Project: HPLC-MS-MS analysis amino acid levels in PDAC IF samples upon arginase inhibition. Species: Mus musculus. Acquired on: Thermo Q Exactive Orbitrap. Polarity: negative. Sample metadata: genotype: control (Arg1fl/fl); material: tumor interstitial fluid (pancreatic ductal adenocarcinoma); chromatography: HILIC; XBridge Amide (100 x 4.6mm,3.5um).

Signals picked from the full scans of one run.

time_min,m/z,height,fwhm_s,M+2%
5.43,301.1591,1.5e5,6,-
5.43,321.0832,1.4e5,6,-
5.43,267.0906,1.4e5,9,-
5.43,183.1027,1.4e5,7,-
5.43,343.2131,1.3e5,6,-
5.43,252.1605,1.1e5,6,-
5.43,250.1660,1.1e5,7,-
5.43,192.9458,1.0e5,6,-
5.43,202.9884,9.4e4,7,-
5.43,221.0820,8.6e4,6,-
5.43,163.0613,8.6e4,7,-
5.43,335.2233,8.4e4,6,-
5.43,128.0718,8.4e4,12,-
5.43,244.1377,8.0e4,7,-
5.43,201.1498,8.0e4,6,-
5.43,171.0777,7.8e4,9,-
5.43,283.1916,7.6e4,7,-
5.43,285.2073,7.4e4,6,-
5.43,215.0149,7.4e4,19,-
5.43,199.1340,6.2e4,11,-
5.43,329.2336,5.9e4,7,-
5.43,209.1182,5.3e4,12,-
5.43,287.2227,5.2e4,6,-
5.43,95.0251,5.2e4,142,-
5.43,255.0878,4.9e4,6,-
5.43,197.1184,4.8e4,7,-
5.43,281.0434,4.5e4,6,-
5.43,315.2543,4.5e4,9,-
5.43,173.0722,4.1e4,22,-
5.43,362.9687,4.0e4,6,-
5.43,309.2074,3.6e4,6,-
5.43,207.1025,3.5e4,9,-
5.43,217.0118,3.5e4,9,-
5.43,337.2383,3.4e4,13,-
5.43,149.0244,3.3e4,13,-
5.43,204.9856,2.8e4,7,-
5.43,145.0143,2.8e4,19,-
5.43,97.0406,2.5e4,113,-
5.45,211.0588,4.2e5,7,-
5.45,101.0607,2.9e5,13,-
5.45,481.2810,2.7e5,6,-
5.45,333.2074,2.2e5,9,-
5.45,129.0490,1.1e5,9,-
5.45,353.2339,1.1e5,7,-
5.45,101.0326,8.8e4,6,-
5.45,156.0456,8.6e4,7,-
5.45,174.0560,6.7e4,7,-
5.45,228.1605,6.7e4,6,-
5.45,315.1967,6.6e4,7,-
5.45,87.0203,5.8e4,9,-
5.45,227.1290,4.8e4,7,-
5.45,281.1761,4.6e4,6,-
5.45,363.2548,4.2e4,7,-
5.45,254.0153,4.2e4,31,-
5.45,389.2102,4.0e4,6,-
5.45,233.1182,3.8e4,6,-
5.45,162.0561,2.8e4,36,-
5.45,113.0357,2.6e4,88,-
5.45,461.3272,2.5e4,6,-
5.45,113.0551,2.3e4,67,-
5.48,389.1918,2.6e5,7,-
5.48,414.2140,2.2e5,7,-
5.48,114.0197,2.2e5,9,-
5.48,209.0820,2.1e5,7,-
5.48,355.2242,1.8e5,9,-
5.48,164.0355,1.7e5,7,-
5.48,165.0558,1.3e5,10,-
5.48,226.1449,1.2e5,9,-
5.48,205.0354,9.0e4,13,-
5.48,178.0511,7.9e4,8,-
5.48,173.0820,5.0e4,10,-
5.48,229.0578,5.0e4,7,-
5.48,127.0766,4.6e4,19,-
5.48,207.0664,4.3e4,7,-
5.48,255.1602,4.1e4,31,-
5.48,201.1132,2.8e4,14,-
5.48,60.0045,1.7e4,64,-
5.50,487.2371,7.9e4,6,-
5.50,458.3492,7.8e4,6,-
5.50,349.2387,2.2e4,7,-
5.50,243.0088,2.0e4,14,-
5.52,171.1028,5.8e5,17,-
5.52,115.0765,5.1e5,8,-
5.52,173.1184,1.1e5,13,-
5.52,393.2781,4.8e4,28,-
5.52,153.0195,4.1e4,17,-
5.52,327.0395,2.8e4,7,-
5.55,79.9575,7.0e4,12,-
5.55,498.2896,5.4e4,19,-
5.55,154.0371,5.3e4,12,-
5.55,136.0118,4.6e4,9,-
5.55,60.0198,4.3e4,23,-
5.55,367.0375,3.9e4,9,-
5.55,349.1063,3.9e4,7,-
5.55,80.9655,3.7e4,8,-
5.55,365.2470,3.0e4,29,-
5.55,152.0119,2.8e4,7,-
5.55,127.8974,2.5e4,36,-
5.57,288.1566,6.0e4,12,-
5.57,164.9864,3.9e4,13,-
5.57,181.0620,3.8e4,14,-
5.57,126.0198,2.4e4,9,-
5.57,147.0123,2.0e4,7,-
5.59,115.0764,5.2e5,10,-
5.59,309.0287,4.6e5,10,-
5.59,361.1805,1.2e5,9,-
5.59,225.1609,1.1e5,12,-
5.59,267.0276,9.3e4,16,-
5.59,125.9002,6.2e4,22,-
5.59,117.0710,5.9e4,10,-
5.59,271.1663,5.4e4,12,-
5.59,222.1137,3.9e4,12,-
5.59,268.1666,3.0e4,10,-
5.59,209.9343,2.6e4,22,-
5.59,277.0072,2.3e4,34,-
5.59,135.9211,1.9e4,9,-
5.62,341.2086,2.7e5,10,-
5.62,121.0408,1.7e5,12,-
5.62,359.1901,1.5e5,14,-
5.62,110.8989,9.8e4,41,-
5.62,210.9316,9.4e4,26,-
5.62,391.9780,5.1e4,33,-
5.62,114.9361,3.8e4,13,-
5.62,135.0069,3.8e4,9,-
5.62,212.9873,3.0e4,42,-
5.62,269.0247,2.7e4,9,-
5.62,119.0391,2.2e4,29,-
5.62,252.9785,2.2e4,26,-
5.62,65.0162,1.7e4,13,-
5.65,134.8653,1.2e5,29,-
5.65,115.0438,5.9e4,17,-
5.65,474.2646,4.7e4,14,-
5.65,124.9991,3.8e4,13,-
5.65,115.0070,3.5e4,10,-
5.65,220.0952,3.2e4,10,-
5.65,141.0245,3.1e4,10,-
5.65,167.8368,2.7e4,23,-
5.65,312.9265,2.2e4,9,-
5.65,154.0576,2.0e4,10,-
5.65,197.1549,2.0e4,31,-
5.67,183.0664,1.5e5,16,-
5.67,141.0117,6.8e4,38,-
5.67,257.1759,6.7e4,31,-
5.67,156.9845,4.4e4,26,-
5.67,194.9059,3.8e4,25,-
5.67,272.0387,3.6e4,10,-
5.67,286.9119,3.6e4,23,-
5.67,240.1008,3.6e4,12,-
5.67,232.9249,3.4e4,33,-
5.67,266.1607,2.8e4,13,-
5.67,113.0609,2.6e4,42,-
5.67,204.1241,2.4e4,9,-
5.67,174.9959,2.3e4,10,-
5.67,321.1376,1.8e4,12,-
5.67,193.0870,1.8e4,25,-
5.69,197.0432,1.7e5,16,-
5.69,213.0172,1.2e5,20,-
5.69,87.0454,5.3e4,36,-
5.69,188.9728,4.8e4,15,-
5.69,208.9753,4.6e4,28,-
5.69,125.0301,3.9e4,10,-
5.69,245.1182,2.9e4,9,-
5.69,71.0503,2.7e4,15,-
5.69,190.9702,2.2e4,16,-
5.69,112.9994,2.1e4,9,-
5.72,208.9348,2.3e5,26,-
5.72,160.0404,9.1e4,15,-
5.72,172.9988,6.0e4,13,-
5.72,321.1014,5.2e4,15,-
5.72,307.0680,4.7e4,18,-
5.72,280.1499,4.1e4,10,-
5.72,117.9968,3.4e4,16,-
5.72,358.2239,3.0e4,6,-
5.72,120.0568,2.8e4,13,-
5.72,130.0662,2.6e4,13,-
5.72,286.0487,2.3e4,12,-
5.72,323.0778,2.2e4,12,-
5.72,157.0618,2.2e4,13,-
5.72,326.1110,2.1e4,13,-
5.72,121.9441,1.8e4,31,-
5.72,255.2467,1.6e4,28,-
5.72,297.1532,1.6e4,17,-
5.74,464.3152,2.9e5,10,-
5.74,278.1528,1.2e5,12,-
5.74,115.0359,8.8e4,18,-
5.74,401.2409,7.7e4,12,-
5.74,313.2384,6.8e4,15,-
5.74,217.0482,5.1e4,13,-
5.74,60.0198,4.5e4,18,-
5.74,192.9907,4.3e4,16,-
5.74,375.1854,2.6e4,16,-
5.74,247.1340,2.5e4,10,-
5.74,115.0542,2.0e4,10,-
5.74,401.3024,1.9e4,6,-
5.74,399.0072,1.9e4,23,-
5.74,315.0416,1.9e4,12,-
5.74,199.0977,1.6e4,10,-
5.76,454.2926,1.2e5,10,-
5.76,329.1905,6.2e4,12,-
5.76,391.2856,5.8e4,13,-
5.76,207.0388,4.0e4,12,-
5.76,416.1932,2.6e4,9,-
5.76,186.0774,2.4e4,48,-
5.76,157.0442,1.8e4,25,-
5.76,232.9792,1.7e4,21,-
5.76,305.2487,1.6e4,6,-
5.79,136.9915,4.5e5,16,-
5.79,145.0871,1.5e5,29,-
5.79,398.2666,1.0e5,12,-
5.79,175.0977,8.4e4,22,-
5.79,126.0329,6.4e4,12,-
5.79,356.1038,5.2e4,12,-
5.79,253.0752,5.0e4,16,-
5.79,451.3068,4.5e4,22,-
5.79,138.9876,4.4e4,48,-
5.79,299.0522,3.5e4,10,-
5.79,223.1704,2.4e4,28,-
5.79,161.0124,2.4e4,9,-
5.79,333.1976,2.3e4,9,-
5.79,319.1038,1.9e4,8,-
5.82,309.0615,9.1e4,15,-
5.82,116.0517,7.0e4,26,-
5.82,332.0592,6.9e4,12,-
5.82,250.9816,5.8e4,32,-
5.82,223.0129,3.2e4,10,-
5.82,341.2448,2.8e4,9,-
5.82,99.0199,2.4e4,48,-
5.82,125.0434,2.1e4,26,-
5.82,146.0459,1.8e4,20,-
5.82,231.9921,1.8e4,12,-
5.82,352.9453,1.7e4,9,-
5.82,315.2545,1.6e4,16,-
5.82,362.0887,1.5e4,9,-
5.84,462.2992,1.7e5,10,-
5.84,465.2863,1.6e5,13,-
5.84,347.0261,9.7e4,23,-
5.84,329.2336,4.7e4,16,-
5.84,259.0224,4.2e4,19,-
5.84,228.0094,3.1e4,23,-
5.84,405.2648,2.8e4,10,-
5.84,441.2420,2.8e4,6,-
5.84,169.8342,2.2e4,22,-
5.84,393.9751,2.1e4,23,-
5.84,127.0514,2.1e4,55,-
5.84,157.0142,2.1e4,23,-
5.84,201.1133,1.9e4,23,-
5.84,209.0676,1.9e4,17,-
5.84,146.9856,1.8e4,12,-
5.84,267.0717,1.8e4,21,-
5.84,213.1860,1.7e4,10,-
5.84,185.0458,1.6e4,15,-
5.87,311.2229,3.3e5,15,-
5.87,383.2443,2.3e5,13,-
5.87,156.9847,4.2e4,23,-
5.87,405.2054,4.0e4,25,-
5.87,460.2833,3.9e4,10,-
5.87,187.0614,3.5e4,19,-
5.87,147.0452,3.4e4,19,-
5.87,419.2213,3.1e4,9,-
5.87,335.0905,2.9e4,19,-
5.87,208.9992,2.2e4,26,-
5.87,400.3070,2.2e4,15,-
5.87,299.2592,2.1e4,22,-
5.87,181.0351,1.5e4,9,-
5.89,436.2839,6.3e5,12,4
5.89,333.1195,1.8e5,12,-
5.89,208.9942,4.2e4,35,-
5.89,227.9998,3.8e4,43,-
5.89,196.9944,2.6e4,34,-
5.89,281.1242,2.1e4,18,-
5.89,166.0227,2.1e4,15,-
5.89,74.0330,2.0e4,20,-
5.91,270.1247,6.8e4,12,-
5.91,210.9903,4.7e4,26,-
5.91,246.0805,3.6e4,10,-
5.91,383.0028,2.6e4,34,-
5.94,210.1038,1.8e5,12,-
5.94,117.0459,1.2e5,10,-
5.94,211.0011,3.5e4,16,-
5.94,89.0275,3.2e4,23,-
5.94,60.0187,2.6e4,17,-
5.94,60.0297,1.6e4,25,-
5.96,200.1294,2.6e5,12,-
5.96,197.0223,2.1e5,16,-
5.96,263.0408,9.7e4,19,-
5.96,186.0562,6.2e4,16,-
5.96,176.0718,4.9e4,14,-
5.96,300.2002,3.8e4,9,-
5.96,295.0525,3.7e4,9,-
5.96,143.0462,2.6e4,10,-
5.96,142.0147,2.3e4,31,-
5.96,239.0599,1.8e4,13,-
5.96,66.0115,1.6e4,10,-
5.98,293.0546,1.4e5,13,-
5.98,480.3102,1.2e5,9,-
5.98,199.0194,5.4e4,18,-
5.98,339.0726,5.2e4,10,-
5.98,221.0668,5.1e4,32,-
5.98,359.2923,5.1e4,6,-
5.98,284.0556,4.3e4,12,-
5.98,320.1750,2.2e4,9,-
5.98,317.0994,1.8e4,10,-
6.01,78.9191,6.5e5,6,-
6.01,165.0558,3.4e5,13,-
6.01,369.2288,2.4e5,20,-
6.01,478.2946,1.5e5,7,-
6.01,211.1340,1.2e5,18,-
6.01,138.0197,5.4e4,85,-
6.01,149.0245,3.8e4,19,-
6.01,169.0872,3.6e4,65,-
6.01,308.1003,2.7e4,12,-
6.01,145.0144,2.5e4,19,-
6.01,271.2279,2.4e4,39,-
6.01,434.2668,2.4e4,42,-
6.01,217.0116,2.3e4,34,-
6.01,352.9452,1.8e4,7,-
6.01,326.1108,1.8e4,13,-
6.01,277.1813,1.8e4,13,-
6.01,96.9221,1.7e4,9,-
6.04,157.0871,3.2e5,15,-
6.04,353.2339,3.2e5,10,-
6.04,198.1137,2.6e5,10,-
6.04,452.2788,2.4e5,7,-
6.04,219.0147,2.2e5,30,-
6.04,476.2786,1.1e5,9,-
6.04,179.0351,9.7e4,12,-
6.04,298.1847,9.5e4,7,-
6.04,187.0281,6.9e4,13,-
6.04,141.0239,5.2e4,7,-
6.04,156.9845,4.7e4,19,-
6.04,177.1651,4.2e4,6,-
6.04,386.2124,4.1e4,7,-
6.04,257.0785,4.1e4,23,-
6.04,389.2105,3.6e4,7,-
6.04,136.0405,3.5e4,79,-
6.04,147.0664,3.4e4,20,-
6.04,180.0380,3.2e4,47,-
6.04,345.1559,2.1e4,7,-
6.04,228.2051,1.6e4,13,-
6.04,295.2283,1.6e4,12,-
6.06,211.0725,1.4e5,13,-
6.06,438.2998,6.0e4,7,-
6.06,111.0136,5.2e4,15,-
6.06,415.1403,2.9e4,6,-
6.06,178.0671,1.9e4,10,-
6.08,151.0514,1.8e5,13,-
6.08,229.1445,7.5e4,13,-
6.08,295.0457,7.2e4,12,-
6.08,151.0402,7.0e4,25,-
6.08,112.9225,4.8e4,167,-
6.08,228.1604,4.0e4,10,-
6.08,89.0276,2.9e4,15,-
6.08,114.9860,2.5e4,10,-
6.08,274.0204,2.3e4,19,-
6.08,119.0315,2.3e4,35,-
6.08,339.0025,2.2e4,9,-
6.08,161.0093,2.2e4,10,-
6.08,128.0530,1.8e4,16,-
6.11,304.0789,9.4e4,13,-
6.11,309.2073,9.4e4,15,-
6.11,211.8272,7.0e4,25,-
6.11,150.0563,6.6e4,12,-
6.11,189.0042,6.2e4,25,-
6.11,185.0821,5.8e4,31,-
6.11,287.0021,5.1e4,34,-
6.11,203.0329,3.1e4,9,-
6.11,119.0395,2.6e4,19,-
6.11,235.0855,2.2e4,7,-
6.11,172.0253,1.7e4,16,-
6.11,328.9006,1.7e4,10,-
6.13,111.0154,1.9e5,12,-
6.13,111.0144,8.3e4,15,-
6.13,353.1106,7.1e4,9,-
6.13,230.9774,4.1e4,9,-
6.13,232.9750,3.8e4,7,-
6.13,199.0976,3.1e4,32,-
6.13,242.9697,2.3e4,10,-
6.13,361.2028,2.1e4,6,-
6.13,337.0045,2.0e4,9,-
6.15,213.8259,1.1e5,15,-
6.15,285.0366,9.0e4,15,-
6.15,154.8494,8.3e4,16,-
6.15,297.2073,6.9e4,16,-
6.15,102.0560,4.8e4,184,-
6.15,113.0357,2.9e4,20,-
6.18,193.0231,2.7e5,12,-
6.18,146.9968,1.8e5,10,-
6.18,111.0252,1.7e5,9,-
6.18,111.0509,1.1e5,13,-
6.18,111.0526,8.7e4,14,-
6.18,184.9527,7.7e4,10,-
6.18,141.0116,7.7e4,44,-
6.18,273.0532,6.8e4,9,-
6.18,168.9788,6.5e4,10,-
6.18,111.0278,5.4e4,13,-
6.18,245.0294,3.6e4,6,-
6.18,261.0031,3.2e4,7,-
6.18,156.8467,2.6e4,7,-
6.18,240.9716,2.4e4,12,-
6.21,112.0171,3.4e5,12,-
